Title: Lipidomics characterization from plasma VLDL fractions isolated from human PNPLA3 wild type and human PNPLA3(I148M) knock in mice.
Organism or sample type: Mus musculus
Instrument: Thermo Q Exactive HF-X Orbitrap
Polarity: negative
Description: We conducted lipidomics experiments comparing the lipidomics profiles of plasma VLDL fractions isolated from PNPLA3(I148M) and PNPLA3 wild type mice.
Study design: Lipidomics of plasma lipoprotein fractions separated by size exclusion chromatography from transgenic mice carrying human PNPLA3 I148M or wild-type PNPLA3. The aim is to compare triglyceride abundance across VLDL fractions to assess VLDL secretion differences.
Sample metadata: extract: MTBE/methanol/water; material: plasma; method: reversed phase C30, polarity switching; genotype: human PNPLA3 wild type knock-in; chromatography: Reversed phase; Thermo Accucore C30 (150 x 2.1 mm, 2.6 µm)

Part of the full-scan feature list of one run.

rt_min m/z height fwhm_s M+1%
22.25 384.0841 1.7e5 27 -
22.25 637.6172 1.6e5 10 -
22.25 719.5875 1.5e5 17 -
22.27 285.9674 3.1e5 10 -
22.27 346.9977 2.8e5 10 -
22.27 333.9385 2.6e5 10 -
22.27 709.6469 2.2e5 29 -
22.27 224.9692 1.9e5 25 -
22.27 595.5684 1.8e5 15 -
22.27 650.6552 1.6e5 23 -
22.27 538.5294 1.2e5 11 -
22.27 325.0345 1.1e5 10 -
22.27 239.0735 1.1e5 10 -
22.27 1011.8719 1.0e5 12 -
22.27 371.0821 1.0e5 10 -
22.27 747.7618 1.0e5 5 -
22.27 291.0871 8.2e4 10 -
22.28 455.1518 2.5e5 11 -
22.28 303.9142 2.4e5 10 -
22.28 702.5886 1.7e5 30 -
22.28 355.1245 1.7e5 7 -
22.28 514.8941 1.6e5 11 -
22.28 250.9809 1.6e5 32 -
22.28 317.9658 1.5e5 26 -
22.28 404.8821 1.4e5 7 -
22.28 524.5140 1.3e5 25 -
22.28 775.7938 1.1e5 9 -
22.28 361.1486 1.1e5 51 -
22.28 609.5861 9.9e4 10 -
22.28 387.1145 8.7e4 7 -
22.30 396.8917 3.2e5 5 -
22.30 227.0284 2.8e5 6 -
22.30 208.0492 2.2e5 10 -
22.30 244.1067 2.1e5 27 -
22.30 225.8971 2.1e5 7 -
22.30 402.8854 1.9e5 10 -
22.30 435.8946 1.9e5 12 -
22.30 334.8981 1.5e5 5 -
22.30 719.7302 1.3e5 24 -
22.30 266.9107 1.2e5 7 -
22.30 293.1028 1.1e5 13 -
22.30 763.7559 1.1e5 11 -
22.30 375.1644 1.1e5 15 -
22.30 406.8814 1.1e5 6 -
22.30 209.9268 9.3e4 4 -
22.31 334.9980 3.3e5 8 -
22.31 362.9416 3.1e5 6 -
22.31 367.9072 3.0e5 8 -
22.31 253.0889 2.5e5 8 -
22.31 267.0103 2.5e5 8 -
22.31 341.1083 2.4e5 10 -
22.31 257.1258 2.4e5 9 -
22.31 402.9854 2.3e5 9 -
22.31 231.1100 1.9e5 10 -
22.31 216.1181 1.9e5 7 -
22.31 345.1035 1.9e5 5 -
22.31 255.1100 1.9e5 12 -
22.31 332.9224 1.8e5 10 -
22.31 303.1317 1.7e5 12 -
22.31 277.0717 1.6e5 10 -
22.31 356.1192 1.5e5 6 -
22.31 297.0818 1.5e5 6 -
22.31 404.9293 1.5e5 3 -
22.31 399.1503 1.5e5 18 -
22.31 213.0992 1.4e5 11 -
22.31 351.1193 1.2e5 9 -
22.31 365.1350 1.2e5 17 -
22.31 485.1623 1.2e5 5 -
22.31 316.0768 1.1e5 8 -
22.31 392.8571 1.1e5 6 -
22.31 280.0830 1.0e5 10 -
22.31 503.8828 1.0e5 7 -
22.31 298.1163 9.8e4 3 -
22.31 238.0082 9.1e4 9 -
22.31 387.1646 7.9e4 10 -
22.31 258.9877 7.6e4 5 -
22.32 314.1088 2.5e5 8 -
22.32 294.9532 2.1e5 8 -
22.32 400.1091 1.9e5 13 -
22.32 286.1163 1.8e5 13 -
22.32 240.9289 1.5e5 8 -
22.32 375.1523 1.4e5 10 -
22.32 294.0978 1.4e5 12 -
22.32 341.1585 1.3e5 6 -
22.32 328.0765 1.2e5 9 -
22.32 562.9438 1.1e5 9 -
22.32 322.0927 1.0e5 8 -
22.34 248.9413 2.9e5 6 -
22.34 371.9017 2.5e5 10 -
22.34 301.0770 2.1e5 8 -
22.34 249.0015 2.0e5 13 -
22.34 278.1110 1.6e5 22 -
22.34 468.8974 1.6e5 11 -
22.34 265.9509 1.6e5 8 -
22.34 323.0365 1.4e5 10 -
22.34 385.1347 1.3e5 12 -
22.34 678.6860 1.3e5 17 -
22.34 357.1374 1.3e5 7 -
22.34 300.1318 1.1e5 15 -
22.34 693.6800 1.1e5 16 -
22.34 372.1267 1.1e5 25 -
22.34 213.0556 1.1e5 12 -
22.35 635.6362 3.4e5 18 54
22.35 537.5263 3.4e5 10 -
22.35 222.9692 3.0e5 579 -
22.35 399.9604 3.0e5 10 -
22.35 523.5103 2.9e5 15 -
22.35 204.9702 2.5e5 14 -
22.35 321.9442 2.2e5 13 -
22.35 286.0272 2.2e5 10 -
22.35 735.7251 2.1e5 10 -
22.35 446.9066 2.0e5 12 -
22.35 439.8891 2.0e5 10 -
22.35 279.0098 2.0e5 10 -
22.35 308.9165 1.7e5 11 -
22.35 708.6974 1.6e5 12 -
22.35 482.4669 1.5e5 15 -
22.35 401.9259 1.4e5 14 -
22.35 315.0822 1.4e5 43 -
22.35 470.9729 1.1e5 10 -
22.35 594.5921 1.1e5 9 -
22.35 430.9285 9.9e4 3 -
22.35 336.1090 9.7e4 8 -
22.35 538.9605 9.5e4 9 -
22.35 548.8839 9.4e4 9 -
22.35 453.1363 8.9e4 6 -
22.35 393.9438 8.0e4 5 -
22.35 228.9045 7.4e4 7 -
22.37 442.8947 3.1e5 13 -
22.37 651.6309 3.0e5 15 -
22.37 565.5574 2.9e5 11 -
22.37 467.9482 2.7e5 4 -
22.37 663.6681 2.6e5 13 51
22.37 242.1764 2.4e5 65 -
22.37 511.4742 2.2e5 16 -
22.37 455.4115 2.1e5 14 -
22.37 510.8825 2.0e5 7 -
22.37 680.6657 2.0e5 7 -
22.37 705.7145 1.9e5 11 44
22.37 296.8904 1.8e5 10 -
22.37 400.9098 1.7e5 9 -
22.37 622.6239 1.5e5 14 -
22.37 414.9853 1.4e5 10 -
22.37 427.1565 1.4e5 13 -
22.37 383.3534 1.3e5 16 -
22.37 733.7456 1.3e5 10 -
22.37 736.5865 1.3e5 16 -
22.37 393.1304 1.3e5 10 -
22.37 744.5986 1.3e5 10 -
22.37 535.9350 1.3e5 12 -
22.37 578.8702 1.2e5 14 -
22.37 692.7012 1.2e5 7 -
22.37 525.4909 1.0e5 5 -
22.38 538.8614 2.6e5 178 -
22.38 489.9303 1.6e5 12 -
22.38 248.8292 1.2e5 32 -
22.38 444.8923 1.1e5 8 -
22.41 248.9496 2.7e5 18 -
22.41 653.6086 2.6e5 4 -
22.41 248.9379 1.9e5 15 -
22.41 625.5773 1.8e5 25 -
22.43 688.9585 2.8e5 23 -
22.43 696.6589 2.4e5 20 -
22.43 737.7032 1.2e5 11 -
22.43 506.8734 9.9e4 5 -
22.44 300.9762 1.2e5 19 -
22.44 274.9766 1.1e5 12 -
22.44 247.0941 9.3e4 8 -
22.44 508.8943 8.4e4 15 -
22.44 239.1295 7.8e4 8 -
22.46 752.7216 2.0e5 18 -
22.46 808.7845 1.6e5 20 -
22.46 863.8436 1.4e5 19 -
22.46 585.5347 1.2e5 10 -
22.46 342.0537 9.6e4 14 -
22.46 341.1084 7.9e4 11 -
22.47 212.9107 1.8e5 5 -
22.47 891.8751 1.5e5 17 -
22.47 249.2134 1.3e5 16 -
22.47 221.1545 1.3e5 25 -
22.47 710.6499 1.0e5 10 -
22.47 246.1211 9.3e4 8 -
22.49 248.7300 1.9e5 13 -
22.49 269.1404 1.1e5 6 -
22.49 472.9110 8.6e4 10 -
22.50 514.4550 1.3e5 21 -
22.50 556.8722 9.1e4 10 -
22.50 486.9522 8.7e4 8 -
22.52 243.0605 1.0e5 10 -
22.52 201.1131 8.6e4 20 -
22.52 208.0493 8.2e4 7 -
22.52 1029.8754 8.2e4 7 -
22.53 521.9147 1.6e5 21 -
22.53 598.5489 1.2e5 27 -
22.53 586.8383 1.2e5 25 -
22.53 588.8359 1.0e5 9 -
22.53 538.5295 1.0e5 8 -
22.53 429.3574 8.3e4 6 -
22.55 536.8643 2.0e5 73 -
22.55 497.4401 1.0e5 9 -
